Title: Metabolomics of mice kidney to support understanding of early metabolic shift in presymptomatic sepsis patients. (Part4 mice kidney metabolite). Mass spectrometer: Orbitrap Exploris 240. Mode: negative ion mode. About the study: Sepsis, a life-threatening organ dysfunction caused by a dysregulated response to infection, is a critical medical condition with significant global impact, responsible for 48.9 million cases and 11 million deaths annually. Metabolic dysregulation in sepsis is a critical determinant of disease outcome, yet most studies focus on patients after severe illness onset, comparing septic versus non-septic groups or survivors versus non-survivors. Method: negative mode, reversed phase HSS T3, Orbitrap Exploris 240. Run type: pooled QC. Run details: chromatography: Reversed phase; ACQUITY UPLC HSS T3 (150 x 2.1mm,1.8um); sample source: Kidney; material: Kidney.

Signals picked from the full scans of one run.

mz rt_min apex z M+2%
134.865 8.80 2.4e5 - -
598.239 8.80 2.4e5 1 -
565.239 8.80 2.4e5 1 -
709.466 8.80 1.9e5 - -
572.147 8.80 1.8e5 - -
469.264 8.80 1.8e5 - -
833.539 8.80 1.8e5 - -
131.944 8.80 1.6e5 - -
178.880 8.80 1.3e5 - -
300.920 8.80 1.3e5 - -
113.989 8.80 1.3e5 - -
555.239 8.80 1.2e5 - -
715.199 8.80 1.2e5 - -
574.145 8.80 1.1e5 - -
136.863 8.80 1.1e5 - -
203.074 8.80 1.0e5 - -
186.934 8.80 9.4e4 - -
793.135 8.80 9.1e4 - -
705.168 8.80 8.0e4 - -
293.178 8.80 7.6e4 - -
561.175 8.80 7.3e4 - -
84.991 8.80 6.8e4 - -
559.201 8.80 6.8e4 - -
297.925 8.80 5.3e4 - -
541.263 8.82 4.0e5 1 -
132.868 8.82 2.5e5 - -
455.187 8.82 2.3e5 - -
118.993 8.82 2.2e5 - -
203.087 8.82 2.1e5 - -
559.176 8.82 2.0e5 - -
609.251 8.82 1.9e5 - -
945.522 8.82 1.8e5 - -
265.148 8.82 1.8e5 - -
157.931 8.82 1.6e5 - -
557.197 8.82 1.5e5 - -
229.937 8.82 1.5e5 - -
93.957 8.82 1.5e5 - -
376.891 8.82 1.1e5 - -
551.197 8.82 1.1e5 - -
669.161 8.82 8.2e4 - -
534.176 8.82 6.4e4 - -
396.146 8.82 5.5e4 - -
657.161 8.83 2.8e5 - -
693.211 8.83 2.7e5 1 23
501.202 8.83 1.5e5 - -
560.181 8.83 1.4e5 - -
677.239 8.83 1.3e5 - -
555.196 8.83 1.1e5 - -
509.235 8.83 9.7e4 - -
611.155 8.83 8.8e4 - -
687.193 8.83 8.0e4 - -
180.879 8.83 7.0e4 - -
615.268 8.84 2.5e5 - -
394.152 8.84 1.9e5 - -
445.149 8.84 1.7e5 - -
725.148 8.84 1.4e5 - -
647.206 8.84 1.2e5 - -
761.198 8.84 1.0e5 - -
692.204 8.84 1.0e5 - -
683.255 8.84 9.2e4 - -
393.250 8.84 9.1e4 - -
569.206 8.85 1.7e5 - -
446.161 8.85 1.5e5 - -
385.163 8.85 8.3e4 - -
413.195 8.85 5.9e4 - -
436.132 8.86 1.1e5 - -
472.108 8.86 6.4e4 - -
219.951 8.87 8.5e4 - -
661.061 8.93 7.4e4 - -
379.156 8.94 3.3e5 1 -
200.859 8.94 2.4e5 - -
544.998 8.94 2.0e5 1 -
447.144 8.94 1.4e5 - -
530.024 8.94 1.3e5 1 -
600.007 8.94 1.2e5 - -
511.962 8.94 1.1e5 - -
513.959 8.94 8.4e4 - -
201.859 8.94 6.9e4 - -
229.862 8.94 6.4e4 - -
593.074 8.94 5.5e4 - -
525.086 8.95 9.2e4 - -
457.099 8.95 9.2e4 - -
396.146 8.95 8.8e4 - -
515.131 8.95 6.4e4 - -
223.901 8.96 1.0e5 - -
275.906 8.97 5.5e4 - -
175.962 8.98 5.2e4 - -
283.856 9.00 6.4e4 - -
421.188 9.05 6.1e4 - -
408.101 9.06 1.9e5 - -
398.072 9.06 1.3e5 - -
418.130 9.06 1.3e5 - -
219.951 9.06 8.4e4 - -
400.069 9.06 7.0e4 - -
410.098 9.06 6.6e4 - -
421.078 9.06 5.7e4 - -
482.138 9.07 1.1e5 - -
219.845 9.07 5.3e4 - -
393.249 9.08 3.7e5 1 -
459.138 9.08 2.0e5 1 -
